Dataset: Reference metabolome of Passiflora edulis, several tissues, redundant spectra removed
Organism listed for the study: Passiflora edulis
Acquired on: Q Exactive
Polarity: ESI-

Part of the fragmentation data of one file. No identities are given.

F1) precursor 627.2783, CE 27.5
78.9577 = 5601
96.9684 = 1060
152.9948 = 5151
167.1431 = 230
195.1384 = 650
197.1177 = 460
199.1327 = 350
211.1335 = 770
223.0009 = 520
241.0115 = 2500
293.2120 = 950
311.2227 = 4961
312.2262 = 520
315.0486 = 680
627.2784 = 10000

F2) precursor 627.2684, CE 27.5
59.0126 = 430
71.0125 = 770
78.9847 = 540
79.9560 = 1331
80.9639 = 5830
85.0282 = 360
87.0076 = 350
94.9795 = 1200
106.9799 = 320
125.0232 = 290
134.9748 = 450
148.9904 = 690
152.9852 = 640
164.9854 = 1350
225.0070 = 2120
229.1440 = 360
299.0432 = 340
627.2691 = 10000

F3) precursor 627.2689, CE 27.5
59.0125 = 340
61.9869 = 360
71.0125 = 960
78.9847 = 450
79.9560 = 1230
80.9639 = 5752
85.0282 = 350
94.9796 = 1390
101.0231 = 370
122.9746 = 470
125.0233 = 280
134.9748 = 410
148.9905 = 490
152.9853 = 680
164.9853 = 1120
206.9960 = 280
225.0070 = 1990
627.2684 = 10000

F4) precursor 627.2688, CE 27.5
59.0125 = 510
61.9871 = 300
71.0125 = 790
78.9846 = 470
79.9560 = 1310
80.9639 = 5420
85.0282 = 330
94.9796 = 1331
101.0233 = 350
122.9750 = 280
134.9747 = 390
148.9905 = 500
152.9853 = 480
164.9854 = 1100
206.9960 = 280
225.0069 = 1970
527.1787 = 280
627.2685 = 10000

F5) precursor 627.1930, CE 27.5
59.0124 = 2130
71.0125 = 1530
87.0074 = 2930
135.0077 = 3340
153.0186 = 4360
165.0186 = 7012
179.0347 = 3030
180.0419 = 5732
195.0656 = 7349
210.0525 = 1479
225.0760 = 6890
277.0710 = 1630
297.0609 = 4189
337.0926 = 6172
405.1184 = 3679
491.1542 = 2260
609.1805 = 2340
627.1950 = 10000

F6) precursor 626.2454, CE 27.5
59.0125 = 2561
61.9870 = 10000
315.1951 = 540
519.2606 = 830

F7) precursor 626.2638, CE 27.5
80.9639 = 2480
96.9588 = 10000
106.0287 = 2260
185.9858 = 1600
188.0014 = 880
626.2637 = 4910

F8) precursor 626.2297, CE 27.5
59.0126 = 10000
61.9870 = 9990
69.9069 = 2749
69.9110 = 5161
71.0126 = 9541
73.0283 = 3330
83.0125 = 2020
85.0286 = 3821
99.0073 = 1830
101.0230 = 5088
113.0234 = 4141
161.0451 = 4070
376.9384 = 1890
450.6612 = 1890
459.2236 = 3469
477.2335 = 8379
519.2413 = 8848
520.2464 = 2230

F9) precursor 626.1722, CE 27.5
61.9870 = 10000

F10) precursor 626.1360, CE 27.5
59.0125 = 1120
133.0284 = 460
209.0815 = 580
298.0485 = 430
311.0562 = 450
312.0640 = 580
313.0717 = 530
339.0506 = 660
369.0613 = 2120
399.0718 = 2240
429.0827 = 410
459.0929 = 1030
563.1405 = 10000
564.1437 = 1560

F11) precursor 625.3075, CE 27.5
59.0125 = 2939
61.9869 = 290
71.0125 = 2111
72.9918 = 300
73.0281 = 400
83.0123 = 320
85.0283 = 730
87.0073 = 310
89.0231 = 970
101.0232 = 1400
113.0232 = 790
119.0335 = 330
209.0820 = 500
301.2020 = 280
445.2454 = 300
463.2548 = 1930
464.2582 = 260
625.3076 = 10000

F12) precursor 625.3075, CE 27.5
59.0125 = 2939
61.9869 = 290
71.0125 = 2111
72.9918 = 300
73.0281 = 400
83.0123 = 320
85.0283 = 730
87.0073 = 310
89.0231 = 970
101.0232 = 1400
113.0232 = 790
119.0335 = 330
209.0820 = 500
301.2020 = 280
445.2454 = 300
463.2548 = 1930
464.2582 = 260
625.3076 = 10000

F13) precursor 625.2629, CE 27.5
59.0124 = 600
61.9869 = 330
78.9577 = 5049
80.9155 = 290
83.0126 = 510
96.9684 = 1000
125.0960 = 450
139.1118 = 340
152.9949 = 5649
165.1279 = 640
209.1176 = 1860
223.0011 = 660
241.0114 = 2250
247.2059 = 510
291.1966 = 1830
309.2072 = 1340
315.0483 = 910
625.2623 = 10000

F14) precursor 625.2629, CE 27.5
57.0331 = 320
59.0125 = 460
61.9869 = 320
71.0123 = 310
78.9577 = 5078
96.9683 = 1130
151.1115 = 410
152.9948 = 6201
165.1273 = 680
181.1225 = 740
191.1065 = 300
209.1177 = 2061
223.0008 = 700
241.0113 = 2480
291.1961 = 870
309.2069 = 850
315.0482 = 960
625.2626 = 10000

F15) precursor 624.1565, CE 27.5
61.9870 = 10000
80.9638 = 440

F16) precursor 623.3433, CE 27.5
59.0125 = 1970
71.0125 = 2410
73.0282 = 630
85.0282 = 760
87.0075 = 1010
89.0232 = 880
101.0232 = 1530
113.0234 = 990
235.0819 = 1600
325.2548 = 650
343.2639 = 790
359.2588 = 1230
369.2431 = 1670
387.2538 = 6631
388.2569 = 1020
405.2643 = 5620
406.2681 = 780
623.3436 = 10000

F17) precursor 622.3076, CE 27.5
61.9870 = 10000

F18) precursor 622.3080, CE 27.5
61.9870 = 10000

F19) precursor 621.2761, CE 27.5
59.0125 = 10000
71.0126 = 1350
72.9918 = 460
83.0126 = 870
85.0282 = 1390
87.0077 = 430
101.0230 = 1400
113.0235 = 720
129.0187 = 600
133.0289 = 560
143.0449 = 490
161.0448 = 560
174.0154 = 540
211.1333 = 870
517.2648 = 2600
531.1240 = 440
535.2770 = 960
613.0246 = 400

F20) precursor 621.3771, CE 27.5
93.0334 = 480
125.0960 = 520
163.1123 = 810
165.1275 = 2671
191.1431 = 630
209.1176 = 2739
231.0997 = 3621
245.1904 = 980
247.2063 = 1270
273.1869 = 510
289.1808 = 2800
291.1965 = 10000
292.2000 = 970
307.1911 = 2549
313.1779 = 1180
317.1730 = 560
329.1755 = 1190
621.3768 = 2260

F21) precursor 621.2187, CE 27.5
59.0125 = 10000
63.9610 = 1360
71.0125 = 5811
72.9918 = 1281
73.0282 = 2050
85.0283 = 1510
89.0232 = 2130
101.0233 = 4331
113.0229 = 1630
135.9827 = 2600
166.0256 = 2111
181.0498 = 2820
211.1337 = 1410
281.0822 = 2010
309.0765 = 5342
324.0985 = 2930
339.1231 = 6709
417.1551 = 5698

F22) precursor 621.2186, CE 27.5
137.0234 = 1130
151.0026 = 2300
166.0262 = 7041
167.0329 = 590
177.0182 = 400
181.0497 = 8481
182.0521 = 450
387.1081 = 1910
402.1293 = 620
417.1552 = 10000
418.1592 = 1300

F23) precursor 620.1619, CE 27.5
109.0285 = 1870
125.0233 = 10000
133.0285 = 4670
137.0234 = 5132
149.0235 = 8442
151.0393 = 1990
166.0269 = 1370
167.0341 = 5562
177.0188 = 2930
206.0215 = 1840
251.0562 = 3459
313.0929 = 7002
381.0826 = 3989
415.1241 = 2590
429.0826 = 2500
447.0922 = 1910
491.1192 = 9590
492.1242 = 1360

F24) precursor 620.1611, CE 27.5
109.0285 = 1281
133.0281 = 1949
137.0236 = 1180
177.0183 = 1250
312.0627 = 1240
327.0518 = 1240
338.0911 = 1650
369.0589 = 1400
426.0835 = 1300
456.0945 = 1390
498.1016 = 1300
507.1061 = 1541
516.1156 = 2549
530.1309 = 1290
562.1350 = 1479
563.1389 = 1370
602.1516 = 3789
620.1614 = 10000

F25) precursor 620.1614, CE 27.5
179.0340 = 670
205.0370 = 1050
338.0880 = 1410
353.0656 = 1300
368.0994 = 1410
369.0607 = 1010
383.0750 = 730
410.0887 = 820
412.1026 = 690
440.0971 = 1410
443.0978 = 770
458.1281 = 790
500.1201 = 1790
530.1308 = 1801
563.1401 = 3059
579.1334 = 870
602.1501 = 1390
620.1614 = 10000

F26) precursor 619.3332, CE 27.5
59.0124 = 2111
61.9869 = 560
71.0127 = 800
75.0074 = 930
78.9578 = 530
89.0232 = 680
101.0233 = 600
113.0233 = 500
197.1174 = 410
253.0925 = 2120
291.1964 = 790
308.1989 = 450
323.2224 = 10000
324.2268 = 1200

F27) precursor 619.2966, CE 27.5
59.0125 = 3821
61.9870 = 720
71.0125 = 2090
72.9919 = 400
73.0281 = 1000
85.0280 = 650
87.0076 = 560
89.0232 = 820
96.9592 = 440
101.0232 = 1370
113.0234 = 850
171.1020 = 740
371.2435 = 2000
515.2870 = 510
533.2947 = 1530
575.3071 = 10000
576.3102 = 1851
619.2982 = 1000

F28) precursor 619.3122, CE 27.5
59.0126 = 1910
61.9871 = 1230
70.0730 = 510
70.0769 = 610
71.0124 = 1140
78.9578 = 470
87.0076 = 340
89.0230 = 1180
101.0232 = 870
119.0493 = 390
125.0958 = 1050
152.9951 = 350
187.1491 = 750
213.1282 = 1010
231.1387 = 2280
383.2239 = 1700
401.2325 = 870
619.3127 = 10000

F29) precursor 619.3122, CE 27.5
59.0126 = 1910
61.9871 = 1230
70.0730 = 510
70.0769 = 610
71.0124 = 1140
78.9578 = 470
87.0076 = 340
89.0230 = 1180
101.0232 = 870
119.0493 = 390
125.0958 = 1050
152.9951 = 350
187.1491 = 750
213.1282 = 1010
231.1387 = 2280
383.2239 = 1700
401.2325 = 870
619.3127 = 10000

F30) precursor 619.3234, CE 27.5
61.9870 = 10000

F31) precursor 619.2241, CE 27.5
59.0125 = 2910
71.0125 = 4500
73.0282 = 2300
85.0281 = 1700
89.0232 = 3081
101.0232 = 5020
113.0233 = 1689
119.0338 = 1460
143.0339 = 990
145.0496 = 3250
161.0448 = 1670
179.0554 = 3669
205.0715 = 680
221.0662 = 710
247.0814 = 710
367.1243 = 10000
368.1270 = 650
427.1455 = 660

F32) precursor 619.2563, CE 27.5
62.0509 = 1840
78.9579 = 3840
85.0962 = 1830
115.1348 = 1730
152.9952 = 1880
161.8394 = 1670
221.1161 = 1899
268.1364 = 2061
459.1830 = 10000
473.1972 = 1670
518.1970 = 5610
533.2202 = 8779
608.5035 = 1740
619.2557 = 7822

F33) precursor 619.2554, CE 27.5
416.1653 = 1270
459.1826 = 8892
460.1856 = 1689
473.1978 = 1479
474.2056 = 660
518.1956 = 4390
519.1973 = 720
532.2107 = 690
533.2189 = 10000
534.2230 = 1960
587.2302 = 670
619.2555 = 6689

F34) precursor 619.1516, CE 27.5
54.9264 = 630
59.0126 = 10000
59.9075 = 800
65.9786 = 760
69.0331 = 1390
71.0125 = 2820
75.9639 = 640
97.0282 = 1500
99.0079 = 820
102.0575 = 760
129.0182 = 1980
141.0185 = 2061
201.0402 = 4351
219.0498 = 2030
337.0709 = 880
350.8586 = 760
373.8777 = 660

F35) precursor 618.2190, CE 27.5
61.9870 = 10000

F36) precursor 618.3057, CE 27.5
58.0285 = 590
59.0125 = 670
74.0234 = 1410
86.0236 = 400
99.0551 = 1040
128.0343 = 3191
143.0452 = 4431
160.0065 = 1080
171.1018 = 480
177.0328 = 460
179.0444 = 720
210.0878 = 810
254.0777 = 1260
272.0887 = 2290
288.0655 = 700
306.0764 = 10000
307.0791 = 800

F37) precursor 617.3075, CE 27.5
61.9870 = 10000

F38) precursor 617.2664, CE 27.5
58.0047 = 410
59.0125 = 3220
71.0126 = 3430
73.0280 = 920
83.0126 = 730
85.0282 = 1610
89.0233 = 1360
99.0075 = 610
101.0232 = 4209
113.0232 = 1680
119.0338 = 580
161.0445 = 960
249.1349 = 2120
395.1924 = 2480
557.2448 = 10000
558.2499 = 1281

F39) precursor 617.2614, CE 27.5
59.0125 = 2729
106.0650 = 2140
171.1019 = 2300
209.1194 = 1340
215.1181 = 2720
227.1174 = 3831
229.1338 = 2450
238.1107 = 5542
251.1186 = 2000
253.1342 = 8799
257.1292 = 9111
269.1292 = 1350
313.1191 = 1910
315.1351 = 4141
341.1132 = 3059
436.1866 = 3660
599.2507 = 5571
617.2606 = 10000

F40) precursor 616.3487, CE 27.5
59.0125 = 6318
279.2328 = 10000
280.2363 = 1060

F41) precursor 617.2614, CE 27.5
59.0125 = 2300
106.0651 = 2720
132.0809 = 1420
171.1018 = 1550
215.1181 = 3210
227.1184 = 5112
229.1343 = 2180
238.1107 = 5820
251.1186 = 1851
253.1344 = 9209
257.1293 = 9248
269.1294 = 1510
313.1197 = 2150
315.1348 = 3860
341.1141 = 3420
436.1873 = 3530
599.2504 = 5210
617.2601 = 10000

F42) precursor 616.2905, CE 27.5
58.0285 = 570
59.0125 = 690
71.0125 = 480
74.0235 = 1420
96.9589 = 900
99.0552 = 1070
128.0343 = 3269
143.0452 = 4199
160.0065 = 1220
171.1017 = 710
177.0329 = 480
179.0449 = 1030
210.0877 = 840
254.0779 = 1270
272.0891 = 2170
288.0660 = 920
306.0765 = 10000
307.0789 = 710

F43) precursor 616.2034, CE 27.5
61.9870 = 10000

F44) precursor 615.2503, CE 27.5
59.0124 = 4409
61.9869 = 880
71.0125 = 3811
73.0281 = 1810
85.0281 = 990
89.0231 = 3230
101.0232 = 3850
113.0232 = 1730
119.0338 = 1660
145.0493 = 760
161.0444 = 870
163.0600 = 1260
179.0549 = 1270
205.0710 = 920
367.1247 = 4299
393.1762 = 1520
555.2294 = 10000
556.2346 = 1170

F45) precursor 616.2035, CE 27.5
61.9870 = 10000

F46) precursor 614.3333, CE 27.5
59.0125 = 6592
68.0128 = 420
71.0125 = 430
161.0444 = 450
277.2170 = 10000
278.2206 = 960

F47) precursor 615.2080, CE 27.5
61.9870 = 1360
149.0234 = 2350
150.0313 = 910
152.0105 = 640
163.0393 = 630
164.0470 = 1331
165.0549 = 820
179.0703 = 680
193.0134 = 2090
195.0659 = 410
208.0370 = 3511
223.0606 = 10000
224.0639 = 640

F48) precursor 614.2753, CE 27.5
58.0285 = 610
74.0235 = 1290
86.0235 = 510
99.0552 = 1240
128.0343 = 3521
143.0453 = 4441
146.0449 = 410
160.0066 = 1310
177.0332 = 510
179.0454 = 960
210.0878 = 820
254.0782 = 1220
272.0890 = 2220
288.0662 = 860
306.0765 = 10000
307.0801 = 620

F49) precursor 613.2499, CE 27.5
59.0125 = 6050
61.9870 = 3521
71.0126 = 2340
73.0282 = 840
85.0283 = 740
89.0233 = 720
101.0232 = 1170
113.0232 = 660
150.0311 = 940
151.0367 = 550
165.0546 = 680
197.0793 = 520
404.8733 = 520
509.2375 = 1420
527.2496 = 1110
569.2604 = 10000
570.2612 = 1470
600.0904 = 610

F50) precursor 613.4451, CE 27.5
171.1018 = 4189
255.2326 = 400
277.2172 = 5190
278.2216 = 520
295.2278 = 10000
296.2310 = 850
317.2095 = 4231
361.1987 = 800
613.4444 = 6719

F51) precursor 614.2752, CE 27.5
58.0285 = 690
74.0235 = 1550
86.0234 = 560
99.0552 = 1210
128.0343 = 3730
135.0554 = 510
143.0453 = 4880
146.0451 = 440
160.0066 = 1310
177.0329 = 500
179.0455 = 1040
210.0882 = 810
254.0779 = 1450
272.0887 = 2661
288.0658 = 930
306.0764 = 10000
307.0796 = 750

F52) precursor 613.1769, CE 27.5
59.0125 = 10000
61.9870 = 7212
71.0126 = 9561
83.0126 = 5850
85.0280 = 7490
89.0232 = 4741
96.9588 = 9438
101.0232 = 7051
109.0285 = 5518
123.0440 = 5400
125.0231 = 6318
137.0232 = 7690
165.0182 = 5649
167.0343 = 5200
173.0598 = 6172
257.0809 = 5928
285.0766 = 8789
405.1185 = 6230

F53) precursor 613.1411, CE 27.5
59.0125 = 1710
61.9870 = 10000
71.0125 = 1591
109.0285 = 2271
125.0235 = 2671
137.0233 = 1930
149.0234 = 2400
153.0184 = 1840
165.0182 = 1710
167.0337 = 1851
177.0183 = 1830
191.0340 = 1899
193.0131 = 1660
209.0449 = 1670
235.0246 = 4221
509.0919 = 2220
563.1396 = 3159
613.1402 = 5859

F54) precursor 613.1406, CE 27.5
125.0234 = 4480
137.0235 = 3569
153.0183 = 3159
167.0341 = 4319
177.0190 = 2971
179.0343 = 3120
191.0347 = 2749
207.0299 = 2781
209.0450 = 6201
219.0296 = 5132
235.0244 = 3811
457.1001 = 4241
475.0917 = 3459
505.0996 = 3450
563.1407 = 7759
579.1351 = 4080
596.1384 = 2959
613.1400 = 10000

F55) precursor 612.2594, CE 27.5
58.0285 = 660
59.0125 = 2020
61.9871 = 500
74.0234 = 1490
86.0235 = 530
99.0552 = 1240
128.0342 = 3511
143.0452 = 4951
146.0448 = 450
160.0064 = 1310
177.0339 = 430
179.0451 = 1050
210.0877 = 920
254.0783 = 1350
272.0887 = 1920
288.0656 = 680
306.0763 = 10000
307.0790 = 520

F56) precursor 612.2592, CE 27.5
58.0284 = 630
59.0125 = 1040
74.0234 = 1370
86.0234 = 580
99.0552 = 1070
128.0343 = 3210
143.0452 = 4351
146.0448 = 420
160.0066 = 1200
179.0455 = 910
210.0879 = 910
254.0781 = 1331
272.0887 = 2140
288.0659 = 850
306.0763 = 10000
307.0795 = 660
612.2604 = 450

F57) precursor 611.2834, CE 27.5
78.9577 = 5762
96.9684 = 1080
152.9948 = 6909
195.1384 = 1870
223.0005 = 750
241.0113 = 2539
277.2170 = 1429
295.2276 = 6021
296.2311 = 630
315.0486 = 1040
611.2832 = 10000

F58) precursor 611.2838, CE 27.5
59.0124 = 240
78.9577 = 5698
80.9640 = 530
82.9596 = 400
96.9684 = 1320
152.9949 = 4170
195.1384 = 1460
241.0115 = 2710
277.2171 = 1180
295.2276 = 3940
296.2307 = 320
315.0490 = 630
431.2211 = 550
611.2823 = 10000

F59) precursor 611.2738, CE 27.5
59.0125 = 620
61.9870 = 590
71.0124 = 710
78.9846 = 480
79.9561 = 840
80.9639 = 5542
87.0076 = 300
94.9795 = 1360
101.0232 = 280
106.9795 = 250
125.0230 = 260
134.9748 = 380
148.9903 = 510
152.9848 = 470
164.9854 = 1080
225.0068 = 1400
299.0435 = 260
611.2736 = 10000

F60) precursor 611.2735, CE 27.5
61.9870 = 470
71.0125 = 640
78.9846 = 530
79.9560 = 1150
80.9638 = 6040
85.0281 = 280
94.9796 = 1290
101.0233 = 260
106.9797 = 280
122.9746 = 370
125.0232 = 250
134.9746 = 450
148.9905 = 580
152.9853 = 700
164.9852 = 1331
206.9965 = 320
225.0068 = 2100
611.2734 = 10000
